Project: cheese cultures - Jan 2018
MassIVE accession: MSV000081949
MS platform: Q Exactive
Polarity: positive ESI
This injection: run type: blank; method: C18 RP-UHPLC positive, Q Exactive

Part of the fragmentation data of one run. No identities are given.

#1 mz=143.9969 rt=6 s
143.9966 <210>
125.9861 <148>
122.0192 <5854>
121.9661 <320>
121.0272 <155>
120.9808 <666>
120.0236 <3728>
104.0085 <141>
102.9702 <1932>
102.0131 <309>
97.0076 <1107>
88.0232 <341>
84.9598 <10000>
79.0180 <706>
78.9972 <194>
70.0129 <112>
60.9867 <140>
56.9653 <203>

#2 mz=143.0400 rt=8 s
143.0392 <158>
125.9861 <126>
120.9807 <603>
120.0236 <8379>
113.9636 <294>
102.9702 <1810>
102.0129 <679>
97.0076 <1478>
90.9475 <183>
88.0232 <2164>
84.9598 <10000>
79.0180 <4109>
78.9971 <331>
72.9374 <289>
72.0811 <130>
70.0128 <574>
60.9869 <155>
56.9653 <443>

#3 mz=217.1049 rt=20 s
217.1047 <10000>
203.0159 <2593>
189.0000 <461>
185.0062 <599>
177.0075 <1597>
175.9555 <292>
173.0064 <486>
170.9621 <351>
167.0223 <367>
153.9369 <423>
152.9381 <323>
149.0120 <2020>
134.9285 <325>
131.0014 <288>
90.9767 <469>
84.9597 <2092>
80.9480 <1068>
56.9656 <235>

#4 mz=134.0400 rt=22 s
134.0392 <4678>
121.0271 <177>
120.0236 <10000>
115.9637 <328>
111.0233 <7119>
102.9703 <478>
102.0131 <802>
97.0077 <3833>
93.9460 <165>
93.0126 <562>
92.9005 <161>
84.9598 <3184>
78.9972 <662>
75.9358 <208>
74.9379 <330>
60.9871 <220>
56.9653 <586>

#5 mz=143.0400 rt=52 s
143.0395 <165>
125.9864 <202>
120.9808 <592>
120.0236 <10000>
113.9636 <327>
102.9703 <1858>
102.0218 <157>
102.0130 <897>
97.0077 <1760>
90.9477 <236>
88.0232 <1926>
84.9598 <9546>
79.0181 <4019>
78.9972 <443>
72.9374 <333>
70.0129 <615>
56.9653 <363>
56.9427 <175>

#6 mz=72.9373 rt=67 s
72.9374 <7499>
61.0108 <152>
60.9582 <181>
59.5216 <156>
57.0578 <2883>
56.0580 <785>
56.0499 <165>
55.9349 <900>
55.0547 <10000>
55.0182 <133>
53.0392 <183>

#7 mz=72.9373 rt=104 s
72.9374 <7692>
71.0292 <107>
62.9901 <105>
60.9580 <112>
58.0611 <112>
57.0578 <2436>
56.0580 <516>
56.0500 <191>
55.9349 <943>
55.0547 <10000>

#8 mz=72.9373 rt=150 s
72.9374 <8765>
62.9900 <153>
61.0108 <125>
60.5204 <149>
57.0578 <3092>
56.0580 <591>
56.0500 <220>
55.9349 <1292>
55.0547 <10000>
53.0391 <182>

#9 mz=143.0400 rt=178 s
143.0402 <330>
125.9863 <172>
121.0273 <175>
120.9808 <592>
120.0236 <10000>
113.9636 <430>
102.9702 <1625>
102.0130 <768>
97.0076 <1678>
90.9479 <278>
88.0230 <372>
84.9598 <8569>
79.0180 <930>
78.9972 <489>
72.9373 <496>
60.9869 <173>
56.9653 <161>
56.9427 <160>

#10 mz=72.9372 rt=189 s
72.9373 <3441>
62.9901 <133>
61.0109 <149>
57.0578 <2901>
56.0580 <706>
56.0500 <311>
55.9348 <501>
55.0547 <10000>
53.0391 <364>

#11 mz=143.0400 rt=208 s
143.0403 <346>
125.9864 <187>
121.0269 <147>
120.9808 <468>
120.0236 <10000>
102.9702 <1406>
102.0130 <793>
97.0283 <218>
97.0077 <1956>
88.0232 <3452>
84.9598 <7681>
79.0181 <6978>
78.9973 <515>
72.9375 <174>
70.0129 <1207>
60.9869 <238>
60.9582 <381>
56.9653 <608>

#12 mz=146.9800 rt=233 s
146.9810 <856>
142.0251 <781>
130.0081 <811>
128.9506 <1472>
124.0149 <10000>
123.9643 <6064>
123.0226 <2366>
122.0191 <3557>
120.0235 <929>
118.0652 <826>
113.9358 <202>
105.9539 <356>
97.0076 <2905>
88.9526 <1237>
78.9972 <352>
64.9550 <417>
64.9276 <1183>
55.9350 <178>

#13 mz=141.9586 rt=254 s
131.9743 <276>
120.0235 <7744>
118.9677 <673>
118.0346 <252>
113.9637 <844>
102.0129 <608>
100.0242 <829>
97.0076 <1282>
90.9477 <357>
88.0232 <4661>
79.0180 <10000>
78.9972 <381>
72.9373 <829>
70.0128 <1849>
60.9580 <759>
60.0448 <363>
58.9611 <367>
56.9652 <747>

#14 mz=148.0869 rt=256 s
148.0868 <10000>
130.9666 <2793>
130.0080 <2688>
125.9610 <2874>
124.0152 <2145>
121.0286 <1176>
120.0237 <3640>
107.9506 <2871>
106.9633 <560>
97.0075 <8306>
89.9399 <1093>
88.9525 <4253>
78.9974 <1094>
74.9407 <435>
74.9076 <480>
56.9655 <474>

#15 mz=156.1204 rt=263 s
133.9749 <3079>
133.1045 <2551>
132.9769 <1471>
131.9744 <1783>
116.0018 <1436>
115.9641 <10000>
114.9650 <3035>
113.9637 <4331>
105.0731 <9741>
97.9913 <3291>
90.9478 <1395>
77.0420 <926>
74.9378 <3611>
74.9314 <1785>
74.0967 <1092>
73.9380 <1550>
72.9374 <3215>
56.9653 <8501>

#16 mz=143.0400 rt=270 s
143.0400 <168>
120.9808 <108>
120.0235 <4026>
102.9702 <346>
102.0336 <152>
102.0129 <367>
97.0285 <184>
97.0076 <745>
91.0279 <108>
88.0232 <4614>
85.0179 <117>
84.9598 <2059>
79.0180 <10000>
78.9972 <201>
70.0128 <2039>
61.0076 <129>
60.9580 <373>
56.9652 <923>

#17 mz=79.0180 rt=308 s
79.0214 <10000>
76.5154 <518>
67.5102 <720>
63.9981 <7070>
62.9902 <148>
62.0189 <447>
61.0111 <2330>
60.0448 <113>
56.9652 <4075>
53.0026 <194>
52.0187 <152>

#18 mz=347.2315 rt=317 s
347.2302 <10000>
88.9462 <289>
80.9479 <1871>
55.0007 <262>

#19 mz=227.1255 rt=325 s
227.1255 <10000>
163.9624 <151>
163.0016 <1080>
162.0072 <357>
144.9919 <364>
143.9962 <219>
102.9703 <142>
90.9770 <228>
84.9598 <1372>
70.0655 <282>

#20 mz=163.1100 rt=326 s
163.1118 <2578>
145.0649 <173>
141.0509 <406>
141.0248 <132>
140.9724 <133>
140.0297 <2496>
139.9818 <717>
135.1170 <171>
135.0805 <527>
123.0799 <356>
123.0400 <909>
122.0711 <205>
121.9572 <204>
121.0649 <131>
118.0349 <3755>
105.0334 <2749>
100.0243 <10000>
82.0139 <1707>

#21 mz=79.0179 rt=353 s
79.0214 <10000>
67.5102 <145>
63.9981 <7637>
62.9903 <314>
62.0189 <590>
61.0110 <2332>
59.9018 <78>
56.9652 <1169>
53.0027 <202>
52.0186 <144>

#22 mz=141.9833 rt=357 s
120.0235 <389>
118.9673 <512>
113.9636 <132>
102.0337 <192>
97.0283 <135>
88.0232 <4329>
86.0257 <105>
79.0180 <10000>
72.9374 <101>
70.0128 <2095>
61.0076 <168>
60.9580 <234>
56.9652 <889>

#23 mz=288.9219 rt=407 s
242.9069 <4338>
224.8969 <2178>
220.9348 <2015>
128.8591 <475>
90.9766 <10000>
84.9598 <1930>
70.0907 <424>
58.8953 <373>

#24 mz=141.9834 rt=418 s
118.9673 <784>
102.0339 <193>
97.0285 <162>
88.0232 <4214>
79.0180 <10000>
70.0128 <2217>
61.0076 <139>
60.9581 <165>
59.9306 <134>
56.9652 <876>

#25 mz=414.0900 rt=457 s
414.0923 <10000>
120.8524 <180>
80.9478 <244>
69.9446 <186>

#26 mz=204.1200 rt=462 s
187.0982 <374>
163.0977 <358>
163.0504 <143>
162.1025 <374>
154.9903 <1675>
149.0235 <167>
139.9670 <360>
131.9742 <4758>
122.0714 <187>
121.9567 <428>
113.9637 <10000>
112.9669 <466>
72.9372 <607>

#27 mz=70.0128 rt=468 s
56.9997 <10000>

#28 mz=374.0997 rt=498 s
358.0682 <1299>
357.0693 <1284>
288.0070 <1023>
287.0074 <2272>
270.9767 <936>
192.9369 <560>
172.2169 <555>
165.1627 <592>
114.0733 <499>
93.0541 <2061>
92.0563 <643>
91.0574 <10000>
90.9767 <1119>
73.0472 <3799>

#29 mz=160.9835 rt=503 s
160.9833 <562>
137.9680 <2847>
136.9717 <496>
135.0791 <275>
133.1012 <305>
133.0759 <417>
120.0808 <364>
120.0558 <404>
119.9571 <10000>
119.0858 <450>
119.0604 <442>
118.9612 <734>
117.9597 <1169>
105.0701 <624>
96.9411 <609>
91.0544 <436>
78.9308 <2922>
77.9335 <301>

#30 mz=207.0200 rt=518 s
207.0176 <235>
190.0972 <122>
184.0016 <1225>
166.0977 <202>
165.9910 <723>
165.1136 <334>
156.9907 <1019>
148.0867 <196>
143.9968 <203>
142.9747 <144>
138.9799 <143>
133.9746 <3438>
125.9861 <116>
116.9724 <396>
115.9641 <10000>
113.9638 <155>
84.9598 <572>
84.9458 <135>

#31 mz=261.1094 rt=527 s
136.0759 <10000>
80.9480 <1766>
70.0653 <8623>

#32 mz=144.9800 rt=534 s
144.9821 <1259>
122.9695 <100>
121.9661 <10000>
120.9648 <127>
103.9555 <1124>
85.0396 <172>
62.9294 <1746>

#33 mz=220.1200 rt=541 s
179.9855 <1503>
178.9494 <1492>
178.1102 <442>
178.0967 <528>
177.1137 <553>
173.9439 <479>
161.1077 <546>
161.0825 <409>
160.0872 <576>
156.9696 <10000>
155.9332 <5439>
138.9588 <2944>
137.9228 <2302>
137.1076 <428>
136.0864 <373>
131.9744 <489>
113.9637 <1969>
90.9478 <456>

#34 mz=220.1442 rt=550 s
220.1442 <1648>
179.9855 <1257>
179.0935 <876>
178.9487 <357>
178.1341 <422>
178.1102 <365>
178.0969 <365>
177.1137 <378>
156.9695 <10000>
155.9749 <416>
155.9332 <2871>
138.9587 <3586>
137.9230 <1595>
136.0871 <360>
131.9744 <443>
113.9636 <1917>
90.9478 <413>
72.9374 <961>

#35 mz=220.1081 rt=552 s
220.1081 <1461>
179.9852 <2072>
178.9494 <918>
178.1337 <484>
178.0971 <1073>
177.1141 <572>
174.9802 <994>
162.1026 <997>
162.0663 <502>
161.0825 <403>
161.0704 <445>
156.9695 <10000>
155.9333 <4277>
138.9587 <3838>
137.9227 <1698>
131.9742 <955>
113.9637 <1998>
72.9374 <971>

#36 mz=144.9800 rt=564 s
144.9821 <1233>
122.9701 <135>
121.9662 <10000>
103.9555 <1206>
62.9295 <1663>

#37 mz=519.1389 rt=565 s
415.0358 <590>
359.0281 <662>
345.9764 <208>
344.9774 <1819>
300.0611 <1283>
299.0612 <10000>
283.0302 <840>
281.0499 <1292>
239.0947 <869>
225.0429 <203>
223.0641 <483>
221.0854 <164>
190.0719 <174>
167.0555 <4888>
149.0451 <2125>
114.0730 <166>
91.0573 <3154>
73.0471 <1414>

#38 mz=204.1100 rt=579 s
204.1123 <2976>
187.0979 <1332>
186.1036 <332>
164.0816 <278>
163.0980 <1738>
163.0868 <421>
162.1028 <903>
159.0914 <214>
154.9905 <2090>
131.9742 <5107>
122.0713 <1035>
121.0760 <326>
113.9636 <10000>
111.9674 <190>
95.0600 <186>
72.9374 <744>

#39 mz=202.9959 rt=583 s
186.1022 <5137>
175.0974 <2646>
163.0210 <2383>
162.1030 <10000>
161.0702 <4626>
129.9788 <2306>
119.9570 <5501>
117.9598 <4126>
111.9681 <3901>
67.9563 <2172>

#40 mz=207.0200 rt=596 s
207.0175 <257>
184.0015 <1292>
165.9909 <812>
165.1134 <251>
156.9906 <1133>
142.9750 <145>
138.9799 <167>
133.9746 <3213>
116.9726 <370>
115.9641 <10000>
84.9457 <157>

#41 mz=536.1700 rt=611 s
416.0364 <228>
415.0363 <811>
359.0286 <669>
344.9766 <1169>
300.0615 <1305>
299.0611 <10000>
283.0298 <589>
282.0511 <199>
281.0504 <1091>
239.0948 <963>
225.0428 <476>
223.0637 <453>
221.0842 <296>
168.0554 <274>
167.0554 <4504>
149.0448 <1858>
91.0574 <2329>
73.0470 <1194>

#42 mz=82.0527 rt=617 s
82.0527 <10000>
77.9235 <1157>
67.0294 <8770>
64.9790 <1140>
54.0343 <9634>

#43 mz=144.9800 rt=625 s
144.9821 <1207>
122.9703 <146>
121.9661 <10000>
120.9650 <134>
103.9555 <1078>
80.9395 <102>
62.9294 <1750>

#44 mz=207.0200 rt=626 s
207.0169 <269>
184.0015 <1241>
166.0973 <184>
165.9908 <673>
165.1136 <587>
164.1181 <112>
156.9906 <1060>
148.0869 <118>
142.9749 <131>
138.9801 <126>
133.9746 <3379>
124.0868 <193>
116.9726 <375>
116.0528 <107>
115.9641 <10000>
83.0605 <104>
58.0656 <114>

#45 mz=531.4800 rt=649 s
531.4847 <10000>
459.8531 <516>
355.9523 <549>
302.9622 <489>
232.1051 <521>
226.9511 <782>
202.0070 <498>
158.9646 <774>
90.9766 <2478>
73.0287 <688>
64.9778 <464>

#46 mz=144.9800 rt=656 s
144.9821 <1368>
122.9706 <111>
121.9661 <10000>
120.9648 <159>
103.9555 <1160>
62.9294 <1799>

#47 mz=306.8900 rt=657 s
171.9175 <398>
170.0298 <3884>
167.9934 <1929>
152.1208 <391>
90.9767 <10000>
83.0856 <598>
66.8881 <422>
62.9819 <440>

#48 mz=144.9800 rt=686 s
144.9821 <1229>
122.9705 <137>
121.9661 <10000>
120.9650 <136>
103.9555 <1183>
62.9294 <1819>

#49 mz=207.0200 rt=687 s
207.0184 <240>
184.0014 <1196>
166.0974 <149>
165.9908 <773>
165.1134 <490>
156.9906 <997>
148.0869 <160>
138.9799 <155>
133.9745 <3147>
124.0870 <157>
116.9723 <415>
115.9640 <10000>
84.9458 <106>
58.0655 <114>

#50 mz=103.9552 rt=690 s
75.0999 <10000>
74.0969 <3497>
62.9295 <3245>
60.0813 <2902>
59.0609 <8960>

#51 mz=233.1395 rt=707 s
233.1421 <10000>
216.1108 <1322>
192.1105 <2133>
192.0750 <1120>
191.1294 <3909>
191.0903 <1482>
176.0817 <1075>
175.0975 <1438>
175.0857 <1208>
174.1026 <5225>
151.0980 <1289>
150.1024 <2050>
149.0821 <1072>
148.0865 <1261>
125.0820 <1022>
124.0869 <2534>
109.0762 <2347>
59.0608 <1130>

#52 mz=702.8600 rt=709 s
430.9136 <230>
362.9260 <1327>
294.9381 <472>
227.9546 <191>
226.9514 <10000>
158.9640 <5708>
90.9766 <5137>

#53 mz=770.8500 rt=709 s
430.9133 <547>
362.9264 <1625>
294.9376 <346>
227.9552 <237>
226.9514 <10000>
158.9640 <5127>
90.9766 <4353>

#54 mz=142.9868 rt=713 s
121.9661 <6938>
120.9648 <4863>
119.9677 <581>
118.9673 <954>
116.9718 <653>
103.9555 <852>
102.9543 <450>
102.0336 <232>
91.0277 <266>
88.0231 <4304>
85.0397 <153>
81.0143 <243>
79.0180 <10000>
70.0128 <2103>
62.9294 <1157>
61.9282 <755>
61.0076 <181>
56.9652 <1261>

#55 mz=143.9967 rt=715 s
121.9660 <514>
120.9647 <117>
102.0337 <316>
91.0277 <231>
88.0231 <1426>
84.9597 <229>
81.0143 <219>
80.0159 <134>
79.0180 <10000>
70.0128 <4475>
61.0076 <455>
60.9580 <168>
56.9652 <1366>

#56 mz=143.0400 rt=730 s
143.0403 <226>
120.0235 <5098>
118.9674 <107>
102.9701 <317>
102.0338 <160>
102.0129 <474>
97.0076 <1043>
91.0278 <122>
88.0231 <4233>
84.9597 <1923>
79.0180 <10000>
78.9970 <279>
70.0128 <2184>
61.0076 <195>
60.9868 <128>
60.9580 <387>
56.9652 <840>

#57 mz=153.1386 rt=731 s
153.1385 <10000>
148.9771 <841>
130.9772 <818>
130.9664 <649>
130.0165 <648>
129.9945 <812>
129.9790 <2172>
113.9637 <815>
112.9664 <1984>
111.9843 <3403>
111.9683 <4895>
88.9685 <2622>
88.9523 <823>
72.9373 <665>
71.9521 <9473>
71.9405 <2278>
70.9581 <6812>
70.9420 <3074>

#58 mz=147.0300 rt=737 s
142.0255 <687>
130.0078 <1202>
128.9710 <774>
128.9507 <10000>
124.0149 <5254>
123.9644 <8335>
123.0224 <856>
122.0191 <2246>
120.0238 <1053>
118.0653 <788>
105.9544 <1436>
97.0077 <2598>
88.9684 <2198>
88.9527 <1443>
87.9445 <645>
70.9581 <923>
64.9276 <1111>
55.9349 <2020>

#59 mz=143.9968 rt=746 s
143.9969 <166>
125.9861 <187>
122.0192 <6157>
121.9660 <558>
121.0272 <216>
120.9807 <672>
120.0235 <4856>
104.0086 <176>
102.9702 <1798>
102.0130 <356>
97.0076 <1494>
88.0231 <808>
84.9598 <10000>
79.0180 <1733>
78.9972 <401>
70.0128 <281>
60.9868 <171>
56.9652 <344>
